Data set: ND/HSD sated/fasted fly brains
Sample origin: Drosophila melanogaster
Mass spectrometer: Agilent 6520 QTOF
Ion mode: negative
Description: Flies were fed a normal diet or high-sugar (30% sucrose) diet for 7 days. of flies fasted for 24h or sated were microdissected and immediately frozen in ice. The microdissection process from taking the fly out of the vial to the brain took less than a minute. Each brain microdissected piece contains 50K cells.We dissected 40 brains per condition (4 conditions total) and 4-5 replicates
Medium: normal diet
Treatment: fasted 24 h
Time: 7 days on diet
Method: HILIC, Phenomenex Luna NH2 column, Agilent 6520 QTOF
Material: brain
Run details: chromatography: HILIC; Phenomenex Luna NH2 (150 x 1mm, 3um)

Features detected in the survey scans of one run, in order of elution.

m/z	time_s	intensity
794.010	494	1.2e3
881.029	494	7.3e2
687.539	494	6.6e2
285.046	495	1.3e3
156.947	497	1.7e3
134.972	497	1.1e3
281.247	498	1.1e3
257.925	499	7.5e2
337.899	500	9.9e2
356.994	500	6.8e2
171.013	501	1.3e3
335.903	501	1.2e3
858.524	501	7.5e2
969.000	501	7.4e2
265.147	501	6.8e2
141.015	502	2.0e3
261.058	502	1.2e3
230.987	502	6.6e2
241.215	504	8.3e2
716.523	504	7.7e2
171.009	505	1.1e3
209.066	505	9.0e2
186.976	506	1.1e3
208.070	507	1.8e3
268.156	507	7.3e2
114.925	508	8.3e2
173.076	508	7.1e2
292.889	509	1.7e3
1034.991	509	1.1e3
254.903	509	1.0e3
112.986	509	7.3e2
709.943	509	6.7e2
807.989	510	1.1e3
234.923	510	9.8e2
177.037	510	9.3e2
435.084	511	1.1e3
135.971	511	9.4e2
396.862	512	1.2e3
337.896	512	1.0e3
727.998	512	6.6e2
156.949	513	1.6e3
312.907	513	8.3e2
135.033	513	7.4e2
274.878	514	7.4e2
120.039	515	1.9e3
186.973	515	1.0e3
968.993	515	9.9e2
281.248	515	9.6e2
706.995	515	9.3e2
310.899	516	9.2e2
214.912	516	7.5e2
330.908	516	7.0e2
173.077	517	8.3e2
193.053	518	1.8e3
396.856	518	9.5e2
335.901	518	8.4e2
352.861	521	7.5e2
199.170	522	9.1e2
270.881	523	1.7e3
288.909	523	1.1e3
330.984	523	7.3e2
196.934	523	6.7e2
857.514	524	1.1e3
285.046	524	9.8e2
605.999	524	7.8e2
98.952	525	1.3e3
138.940	526	1.1e3
254.905	526	1.1e3
171.006	526	9.7e2
254.957	526	9.2e2
253.021	526	8.3e2
233.920	526	7.3e2
271.086	526	7.0e2
135.030	527	9.1e2
233.044	528	1.6e3
316.116	528	1.2e3
192.900	528	1.1e3
261.058	528	9.4e2
129.093	528	8.0e2
585.338	529	1.9e3
171.135	529	1.0e3
214.914	529	9.2e2
358.881	529	8.2e2
1010.020	529	6.7e2
318.100	530	7.5e2
121.028	531	8.5e2
242.078	534	7.1e2
842.586	535	9.7e2
132.935	536	1.2e3
177.038	538	9.4e2
800.578	540	8.8e2
115.074	541	9.1e2
292.890	542	1.0e3
254.958	542	8.6e2
352.860	542	7.3e2
337.124	542	6.7e2
836.543	544	1.3e3
617.269	544	7.1e2
120.037	545	1.6e3
285.044	545	7.6e2
834.519	545	7.4e2
208.934	546	1.3e3
61.989	546	9.7e2
802.563	546	7.2e2
770.533	548	2.0e3
171.138	550	1.4e3
286.911	550	7.5e2
826.494	551	1.7e3
247.043	552	1.5e3
800.546	552	1.3e3
1031.978	552	7.6e2
807.993	553	8.5e2
828.492	553	6.9e2
825.486	554	1.8e3
798.525	554	8.3e2
156.945	555	1.0e3
846.483	555	9.3e2
774.531	556	1.4e3
969.004	556	7.7e2
235.180	557	1.1e3
697.479	558	2.0e3
844.474	558	9.2e2
285.046	559	7.1e2
842.459	560	9.5e2
807.986	560	8.8e2
706.995	560	7.6e2
695.463	561	1.9e3
279.233	561	8.8e2
281.251	562	1.1e3
760.753	562	7.9e2
279.230	562	7.3e2
696.463	563	9.8e2
770.501	564	1.6e3
182.011	564	7.7e2
174.059	566	6.7e2
181.070	567	8.3e2
1042.036	568	9.6e2
768.479	568	8.6e2
794.007	568	7.9e2
413.207	568	6.9e2
177.042	569	7.2e2
796.450	570	1.2e3
691.434	571	1.7e3
840.444	571	1.1e3
776.448	571	1.1e3
669.452	571	6.8e2
112.985	572	6.7e2
794.436	573	1.0e3
836.423	573	6.7e2
115.076	575	1.6e3
795.926	575	8.3e2
261.057	578	9.3e2
908.055	578	6.8e2
249.031	579	1.4e3
740.521	580	7.8e2
728.452	581	1.7e3
177.041	583	8.4e2
254.962	585	9.0e2
254.905	585	8.9e2
325.018	585	7.0e2
270.882	586	1.1e3
155.945	587	1.3e3
192.903	587	8.6e2
292.890	589	1.2e3
176.927	591	8.1e2
249.033	592	1.5e3
539.137	592	9.4e2
742.537	592	7.6e2
233.044	593	1.2e3
156.949	593	1.2e3
192.902	593	1.1e3
119.977	593	6.6e2
171.138	594	1.4e3
156.948	595	1.4e3
310.902	595	9.0e2
287.913	595	6.8e2
254.958	597	7.6e2
199.170	597	7.5e2
261.056	597	7.4e2
258.920	598	1.4e3
628.175	599	7.8e2
757.488	599	7.7e2
285.044	599	7.2e2
181.965	600	8.3e2
728.556	601	7.3e2
1042.044	604	7.4e2
292.888	605	9.0e2
335.925	606	7.2e2
181.967	607	9.6e2
319.953	607	9.4e2
176.926	607	7.1e2
375.949	608	1.7e3
241.976	608	1.4e3
261.056	608	6.9e2
418.001	609	7.0e2
297.971	610	1.1e3
433.974	610	7.9e2
322.039	610	6.8e2
163.999	611	1.8e3
336.900	611	9.7e2
891.972	616	8.1e2
890.967	618	1.1e3
235.182	619	7.1e2
254.956	620	7.4e2
292.891	621	1.3e3
193.054	621	1.3e3
254.904	621	7.7e2
177.040	622	8.7e2
214.916	622	6.9e2
778.465	625	7.5e2
876.445	626	8.9e2
174.085	627	8.1e2
254.900	628	6.8e2
285.099	630	1.6e3
233.044	631	1.2e3
131.082	631	8.0e2
875.948	631	7.5e2
118.049	632	1.0e3
241.216	636	6.6e2
292.056	637	7.9e2
94.980	638	9.3e2
183.016	639	1.8e3
313.113	639	1.1e3
212.913	639	7.3e2
174.955	640	1.6e3
233.923	640	1.4e3
249.036	640	1.2e3
128.035	640	8.2e2
203.020	641	9.1e2
120.038	642	1.1e3
794.005	642	9.8e2
807.993	642	9.1e2
1042.040	642	8.6e2
706.992	642	8.4e2
273.009	642	8.2e2
156.985	642	7.0e2
263.033	643	9.0e2
254.906	643	7.0e2
137.935	643	7.0e2
292.888	644	1.9e3
174.953	644	1.9e3
319.028	644	8.6e2
253.019	644	7.7e2
152.937	644	7.0e2
249.030	645	1.6e3
310.901	645	9.7e2
325.018	646	9.8e2
287.910	646	6.8e2
227.201	647	9.6e2
285.099	648	1.3e3
319.024	648	7.2e2
135.971	648	7.1e2
192.902	649	1.0e3
176.929	650	1.1e3
352.860	650	7.6e2
204.913	651	8.3e2
210.921	652	1.8e3
174.956	652	1.8e3
1034.996	652	8.2e2
978.491	652	6.7e2
992.511	652	6.7e2
208.070	653	1.2e3
186.973	653	8.4e2
115.076	654	8.0e2
156.949	656	1.7e3
978.995	657	8.8e2
217.004	657	7.0e2
285.047	657	6.8e2
114.926	658	8.2e2
256.236	658	7.1e2
288.908	659	1.9e3
204.911	659	1.1e3
134.972	659	1.1e3
336.898	659	1.0e3
155.946	660	1.8e3
287.911	660	7.3e2
212.913	660	6.7e2
98.951	661	1.3e3
270.881	661	1.1e3
285.099	662	1.1e3
325.021	662	9.3e2
249.031	663	1.6e3
310.899	663	1.5e3
364.887	663	9.7e2
327.016	663	6.7e2
214.915	664	7.6e2
233.924	665	1.7e3
132.936	665	1.4e3
270.888	670	1.2e3
115.076	671	8.7e2
199.168	673	8.5e2
665.216	675	9.5e2
174.952	676	1.6e3
176.927	676	1.2e3
235.182	676	7.4e2
204.913	677	1.2e3
258.922	677	7.1e2
156.952	680	1.5e3
122.968	680	1.2e3
294.900	681	1.1e3
270.934	681	6.8e2
198.963	682	1.6e3
254.958	683	1.9e3
228.932	683	9.3e2
254.901	684	7.7e2
246.898	685	2.1e3
352.862	685	1.4e3
249.033	685	1.1e3
276.941	685	9.8e2
176.924	685	9.3e2
174.921	685	7.6e2
325.022	685	7.0e2
254.962	686	1.3e3
283.264	686	1.1e3
248.895	686	7.7e2
325.017	686	6.7e2
212.019	687	1.3e3
180.925	687	9.4e2
280.972	687	8.6e2
234.002	687	8.1e2
262.932	687	7.7e2
177.983	687	6.6e2
238.886	688	1.7e3
328.982	688	1.4e3
362.814	688	1.2e3
204.969	688	9.6e2
410.819	688	9.0e2
344.850	688	7.4e2
230.919	689	1.4e3
286.967	689	8.7e2
258.984	689	7.5e2
286.907	690	1.9e3
304.857	690	1.7e3
240.880	690	1.2e3
288.907	690	1.1e3
364.809	690	9.2e2
260.844	691	1.3e3
306.852	691	1.0e3
422.773	691	9.8e2
233.923	691	8.7e2
462.766	691	7.8e2
212.021	692	1.7e3
200.888	692	1.6e3
420.777	692	1.1e3
131.045	692	9.8e2
356.802	692	9.5e2
362.897	692	7.2e2
280.895	693	1.2e3
304.938	694	1.4e3
434.719	694	1.2e3
416.757	694	7.2e2
314.809	695	1.9e3
222.935	695	1.6e3
374.766	695	1.4e3
488.682	695	1.3e3
538.686	695	1.1e3
536.688	695	9.4e2
524.296	695	7.8e2
478.733	695	7.5e2
345.013	696	1.4e3
372.771	696	1.2e3
472.720	696	1.1e3
530.677	696	1.1e3
540.673	696	9.2e2
386.941	696	8.7e2
412.761	696	6.7e2
432.724	697	1.6e3
141.124	697	1.2e3
318.804	697	1.2e3
414.758	697	1.2e3
474.712	697	1.2e3
546.637	697	1.1e3
298.838	697	8.5e2
604.597	697	8.4e2
490.683	698	1.6e3
282.891	698	1.1e3
376.763	698	1.1e3
532.671	698	1.0e3
608.598	698	9.9e2
494.675	698	9.7e2
416.752	698	6.8e2
548.640	699	1.8e3
492.679	699	1.7e3
222.936	699	1.4e3
430.724	699	1.4e3
484.666	699	1.3e3
544.623	699	1.2e3
538.676	699	9.3e2
470.722	699	8.0e2
494.684	699	7.6e2
588.636	699	7.2e2
426.706	700	1.4e3
434.724	700	1.1e3
606.597	700	9.7e2
610.600	700	9.1e2
542.635	701	1.2e3
610.590	701	1.2e3
552.638	701	1.1e3
590.629	701	1.0e3
134.915	701	7.8e2
